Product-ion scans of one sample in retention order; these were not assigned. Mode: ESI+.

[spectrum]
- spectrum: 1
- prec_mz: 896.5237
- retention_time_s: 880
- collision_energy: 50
m/z  I
497.6940  612
577.4922  623
654.3644  999
767.4501  671

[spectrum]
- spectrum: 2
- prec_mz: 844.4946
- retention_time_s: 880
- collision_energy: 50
m/z  I
451.6281  999
524.8333  935
528.7675  920

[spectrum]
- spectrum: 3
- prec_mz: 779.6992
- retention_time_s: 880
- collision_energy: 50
m/z  I
84.0442  615
84.0807  999
86.0964  452
110.0713  453
129.1020  469
189.9332  303
332.7465  328
378.7540  296

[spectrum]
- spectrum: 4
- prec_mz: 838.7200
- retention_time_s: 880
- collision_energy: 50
m/z  I
94.0699  301
110.0714  999
131.9392  282
357.9639  254
675.6361  289
692.6976  285
697.4685  256

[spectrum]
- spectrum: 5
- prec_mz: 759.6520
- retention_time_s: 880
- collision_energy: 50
m/z  I
407.1530  754
426.6362  795
446.2382  800
452.9932  837
467.0450  999
478.1013  700
511.2219  777
586.9511  792
625.3510  736
649.3992  882
688.2751  659
695.4996  944
723.6511  700

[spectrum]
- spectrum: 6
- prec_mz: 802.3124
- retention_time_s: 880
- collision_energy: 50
m/z  I
526.1812  999

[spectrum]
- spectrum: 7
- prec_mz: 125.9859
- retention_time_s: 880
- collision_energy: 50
m/z  I
54.2441  410
84.9595  539
85.6493  347
108.0443  999
112.7726  368

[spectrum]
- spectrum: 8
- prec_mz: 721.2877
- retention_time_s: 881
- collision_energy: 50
m/z  I
442.3214  999
450.8745  976

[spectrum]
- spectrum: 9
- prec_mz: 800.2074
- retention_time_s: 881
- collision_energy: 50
m/z  I
852.8271  982
901.3740  724
3650.6860  999

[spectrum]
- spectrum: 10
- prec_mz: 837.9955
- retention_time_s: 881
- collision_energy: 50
m/z  I
110.0714  999
177.1898  622
200.0889  664
351.7436  617

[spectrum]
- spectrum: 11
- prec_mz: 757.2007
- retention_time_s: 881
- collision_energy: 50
m/z  I
466.2690  757
538.2277  600
553.3035  720
654.3627  999
693.3832  660
729.3951  506
749.4374  658

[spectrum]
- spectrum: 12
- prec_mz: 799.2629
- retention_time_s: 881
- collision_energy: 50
m/z  I
654.3643  961
772.4200  999

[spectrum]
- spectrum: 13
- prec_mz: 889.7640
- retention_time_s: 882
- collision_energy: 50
m/z  I
402.1142  999

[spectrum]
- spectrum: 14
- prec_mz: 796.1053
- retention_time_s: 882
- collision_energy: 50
m/z  I
416.8463  994
452.4054  999
470.8846  979

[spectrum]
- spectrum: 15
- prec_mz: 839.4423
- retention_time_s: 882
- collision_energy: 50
m/z  I
110.0716  999
115.0485  275
120.0803  332
684.0254  257

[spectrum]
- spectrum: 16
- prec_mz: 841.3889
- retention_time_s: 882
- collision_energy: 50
m/z  I
467.1882  280
476.2557  225
524.2468  253
538.2249  257
553.3090  398
636.8470  260
637.3415  331
654.3574  876
655.3616  234
693.3738  260
767.4406  999
768.4547  298
772.9243  329
773.4268  198
775.4424  200
813.4276  220
820.4848  344
821.4716  255

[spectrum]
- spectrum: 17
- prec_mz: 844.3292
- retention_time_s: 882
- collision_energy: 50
m/z  I
945.9894  872
1023.0978  895
1028.9597  974
1388.2847  857
3807.8943  856
4205.3799  952
4537.7026  999

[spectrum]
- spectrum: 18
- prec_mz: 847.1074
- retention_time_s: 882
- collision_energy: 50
m/z  I
611.0354  810
797.7770  999

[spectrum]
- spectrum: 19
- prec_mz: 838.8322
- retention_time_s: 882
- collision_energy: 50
m/z  I
110.0715  999
120.0809  499
209.1069  384
303.8698  338
340.6501  326
406.6839  407
471.9477  376

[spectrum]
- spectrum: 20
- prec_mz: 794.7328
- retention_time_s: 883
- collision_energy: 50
m/z  I
202.6613  999
239.7910  964
298.8890  852
588.1601  937

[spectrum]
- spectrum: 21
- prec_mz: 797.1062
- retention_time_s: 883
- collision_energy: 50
m/z  I
466.2735  396
467.1895  292
528.2488  262
553.3121  479
593.8248  242
621.3506  369
637.3380  406
654.3537  999
655.3575  317
693.3972  270
704.3789  245
708.3465  243
724.3868  286
727.3942  329
749.4418  292
767.4421  948
768.4341  264
773.4279  225

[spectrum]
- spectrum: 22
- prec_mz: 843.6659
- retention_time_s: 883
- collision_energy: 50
m/z  I
620.3237  999

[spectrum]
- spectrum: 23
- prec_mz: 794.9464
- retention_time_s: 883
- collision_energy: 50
m/z  I
88.4187  910
110.0712  999
154.8487  764
482.5335  829

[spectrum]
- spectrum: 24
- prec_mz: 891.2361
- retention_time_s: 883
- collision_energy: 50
m/z  I
441.1931  291
466.2768  263
467.1857  380
476.2652  275
553.3089  553
595.3475  263
621.3489  300
637.3313  418
654.3597  871
655.3630  486
750.4396  292
767.4344  999
768.4536  483
772.4247  281
772.9272  422
813.4224  330
820.4627  258
866.5085  463

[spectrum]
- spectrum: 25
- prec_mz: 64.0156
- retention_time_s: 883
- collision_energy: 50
m/z  I
45.5100  933
53.1192  999

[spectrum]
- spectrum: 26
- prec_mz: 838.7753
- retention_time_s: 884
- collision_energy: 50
m/z  I
110.0713  999
120.0809  740
152.9082  463
225.7603  530
617.7229  429

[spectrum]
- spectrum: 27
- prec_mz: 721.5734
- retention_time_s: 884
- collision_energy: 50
m/z  I
623.2355  999

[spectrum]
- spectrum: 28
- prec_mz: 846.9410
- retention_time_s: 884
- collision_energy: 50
m/z  I
473.5863  994
484.8046  999

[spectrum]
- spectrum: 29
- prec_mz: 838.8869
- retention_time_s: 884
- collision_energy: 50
m/z  I
89.0380  384
110.0712  999
120.0802  421
129.1024  508
344.1801  385
436.7784  385
739.3252  373
822.1045  369

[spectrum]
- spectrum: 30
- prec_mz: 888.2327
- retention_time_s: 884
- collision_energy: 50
m/z  I
94.1021  630
110.0711  999
129.1021  364
133.0544  328
138.9888  348
523.7596  391
589.3043  434

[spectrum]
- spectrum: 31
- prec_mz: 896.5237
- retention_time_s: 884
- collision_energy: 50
m/z  I
473.7971  706
654.3659  999
684.8687  819
738.3635  765
767.4418  740
850.4605  802
865.4418  966

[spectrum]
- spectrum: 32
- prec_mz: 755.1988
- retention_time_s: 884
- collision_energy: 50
m/z  I
83.9781  999
85.5428  881
89.1595  940
470.2422  948

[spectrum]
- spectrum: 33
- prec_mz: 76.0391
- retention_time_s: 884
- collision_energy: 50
m/z  I
49.5194  632
76.0395  999

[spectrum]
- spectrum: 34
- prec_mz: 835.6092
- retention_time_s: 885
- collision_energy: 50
m/z  I
91.4217  427
94.5438  397
110.0716  999
154.5392  419
228.4328  632

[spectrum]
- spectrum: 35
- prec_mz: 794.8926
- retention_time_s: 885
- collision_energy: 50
m/z  I
110.0713  999
128.8982  838
172.1181  941
564.1696  817

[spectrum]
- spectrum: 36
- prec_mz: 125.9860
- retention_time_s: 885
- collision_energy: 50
m/z  I
84.9601  999
95.1154  617
108.0447  894

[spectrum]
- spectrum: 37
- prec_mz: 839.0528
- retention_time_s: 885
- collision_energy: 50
m/z  I
95.9447  301
107.1192  293
110.0714  999
120.0806  320
129.1029  338
258.7593  270
472.1606  306

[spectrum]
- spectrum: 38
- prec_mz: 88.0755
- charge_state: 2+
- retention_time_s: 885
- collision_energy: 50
m/z  I
42.2530  85
43.0179  308
53.7274  90
54.2332  84
67.2947  103
70.0652  731
73.3886  90
75.0786  102
85.8009  82
88.0755  999
113.7259  96
113.9271  98

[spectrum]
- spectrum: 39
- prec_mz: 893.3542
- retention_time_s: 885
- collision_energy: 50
m/z  I
654.3580  974
867.5130  999

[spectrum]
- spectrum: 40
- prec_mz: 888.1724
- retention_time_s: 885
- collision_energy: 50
m/z  I
110.0714  999
120.0816  320
446.1965  328
508.1824  310

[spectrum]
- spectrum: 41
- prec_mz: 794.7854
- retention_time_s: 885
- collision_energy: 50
m/z  I
98.8968  599
153.1314  621
208.5914  540
228.4314  999
267.5203  513
268.4962  591

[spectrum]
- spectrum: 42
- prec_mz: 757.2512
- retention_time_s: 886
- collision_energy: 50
m/z  I
593.3393  648
654.3567  999

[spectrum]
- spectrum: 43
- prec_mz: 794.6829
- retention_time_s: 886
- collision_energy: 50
m/z  I
419.6285  849
470.1535  999
529.8552  934
557.4852  930
560.0571  896
591.8260  808
629.8210  810
632.7859  995
649.7713  863
770.6631  903

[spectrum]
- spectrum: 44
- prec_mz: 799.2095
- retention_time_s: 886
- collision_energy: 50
m/z  I
455.8103  999

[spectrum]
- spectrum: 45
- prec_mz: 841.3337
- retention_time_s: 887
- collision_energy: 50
m/z  I
400.1616  216
467.1891  449
524.2471  206
538.2274  210
553.3105  512
637.3367  285
654.3583  875
655.3624  423
656.3683  333
693.3705  179
749.4379  333
767.4423  999
768.4413  398
772.4196  298
772.9216  353
773.4295  227
791.4203  193
820.4910  308

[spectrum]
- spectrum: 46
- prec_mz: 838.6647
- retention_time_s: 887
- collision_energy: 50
m/z  I
110.0716  999
553.7330  375
689.1019  377
727.1309  389

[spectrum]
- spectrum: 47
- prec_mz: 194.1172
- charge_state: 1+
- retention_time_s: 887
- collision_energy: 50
m/z  I
45.0335  999
47.7429  137
72.6302  125
89.0595  318
114.0688  125
188.6297  134

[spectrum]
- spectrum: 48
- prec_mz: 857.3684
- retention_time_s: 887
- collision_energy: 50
m/z  I
110.0712  999
120.0813  261
129.1024  702
408.3406  214

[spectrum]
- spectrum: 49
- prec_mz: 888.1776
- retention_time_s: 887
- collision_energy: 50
m/z  I
110.0715  999
129.1020  417
202.9335  340
237.8563  301
592.6234  324
735.6521  352

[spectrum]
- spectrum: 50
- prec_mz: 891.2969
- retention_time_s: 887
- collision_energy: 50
m/z  I
466.2743  251
467.1888  448
524.2454  247
553.3088  444
554.2838  297
637.3413  296
654.3570  999
655.3643  459
728.3971  252
749.4540  260
767.4363  970
768.4489  351
813.4276  335
820.4803  354
842.4706  233
865.4625  260
866.5059  335
867.5102  363

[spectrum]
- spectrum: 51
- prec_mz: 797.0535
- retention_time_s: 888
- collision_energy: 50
m/z  I
412.2248  281
467.1907  357
468.1924  211
497.2249  212
538.2278  311
553.3124  638
620.8467  241
636.8393  276
637.3212  303
654.3629  999
655.3574  279
693.8931  293
742.4059  251
749.4467  500
767.4470  899
768.4461  549
790.4042  260
792.3978  293

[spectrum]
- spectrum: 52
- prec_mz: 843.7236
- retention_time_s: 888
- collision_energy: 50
m/z  I
842.4915  889
890.8669  829
940.9725  863
998.6412  999
1119.8475  823
2679.7263  844
4065.4370  915

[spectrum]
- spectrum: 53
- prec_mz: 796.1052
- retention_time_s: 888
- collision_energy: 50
m/z  I
84.0806  586
86.0966  373
110.0712  999
120.0809  357
129.1025  298

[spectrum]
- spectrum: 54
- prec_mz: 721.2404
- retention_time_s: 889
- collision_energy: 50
m/z  I
457.5254  999

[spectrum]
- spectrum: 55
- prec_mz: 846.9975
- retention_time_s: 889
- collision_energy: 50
m/z  I
654.3491  880
655.3804  999
767.4421  786

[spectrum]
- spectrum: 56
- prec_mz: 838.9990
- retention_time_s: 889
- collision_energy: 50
m/z  I
110.0714  999
120.0810  820
400.1363  358
542.2472  336

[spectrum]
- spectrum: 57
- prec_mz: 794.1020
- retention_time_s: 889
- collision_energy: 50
m/z  I
90.2770  583
140.8535  612
228.4310  999
612.3413  552

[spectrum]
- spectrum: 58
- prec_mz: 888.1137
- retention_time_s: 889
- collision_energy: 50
m/z  I
107.1484  504
110.0714  999
205.9216  683
208.7924  552
248.0905  521
453.9330  613
565.8541  600

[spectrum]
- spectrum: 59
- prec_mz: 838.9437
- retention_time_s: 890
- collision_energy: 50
m/z  I
91.8250  319
98.5517  387
110.0713  999
120.0806  421
189.5499  387
320.5107  499
472.8903  430

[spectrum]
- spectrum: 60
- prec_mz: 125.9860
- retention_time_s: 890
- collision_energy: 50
m/z  I
46.9506  360
84.9597  630
89.1059  384
108.0444  999

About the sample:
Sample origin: Plasmodium falciparum in human red blood cells
Instrument: Thermo Orbitrap Exploris 240
Material: red blood cells
Time: 8 h
Strain: PfD7-GFP
Health: infected
Treatment: vehicle (DMSO)
Sample: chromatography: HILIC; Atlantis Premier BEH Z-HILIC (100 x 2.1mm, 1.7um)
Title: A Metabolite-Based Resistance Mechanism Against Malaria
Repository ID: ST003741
